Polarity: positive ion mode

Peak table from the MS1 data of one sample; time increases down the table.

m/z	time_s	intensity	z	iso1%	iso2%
207.020	927	9.1e0	-	-	-
576.563	928	4.5e1	-	-	-
604.584	928	4.4e1	-	-	-
534.505	928	3.1e1	-	-	-
579.576	928	2.9e1	-	-	-
587.551	928	2.3e1	-	-	-
767.504	928	1.2e1	-	-	-
559.509	928	1.2e1	-	-	-
742.714	928	1.0e1	-	-	-
580.590	928	4.7e1	1	43	-
620.613	928	4.7e1	-	-	-
526.547	928	3.5e1	-	-	-
482.479	928	2.0e1	-	-	-
684.656	928	1.9e1	-	-	-
643.612	928	1.4e1	-	-	-
285.929	928	9.1e0	-	-	-
590.575	929	4.8e1	-	-	-
628.595	929	2.8e1	-	-	-
688.670	929	2.5e1	-	-	-
182.197	929	2.2e1	-	-	-
401.297	929	1.9e1	-	-	-
513.524	929	1.6e1	-	-	-
470.479	929	1.5e1	-	-	-
667.708	929	1.3e1	-	-	-
113.521	929	1.3e1	-	-	-
528.431	929	1.2e1	-	-	-
101.969	929	1.0e1	-	-	-
608.614	930	4.8e1	-	-	-
146.986	930	3.3e1	-	-	-
605.593	930	2.5e1	-	-	-
595.599	930	2.0e1	-	-	-
313.914	930	1.9e1	-	-	-
125.977	930	1.3e1	-	-	-
636.647	930	4.1e1	-	-	-
632.618	930	3.7e1	-	-	-
600.566	930	2.1e1	-	-	-
549.525	930	2.1e1	-	-	-
483.477	930	1.3e1	-	-	-
478.440	930	1.1e1	-	-	-
138.985	931	3.3e1	-	-	-
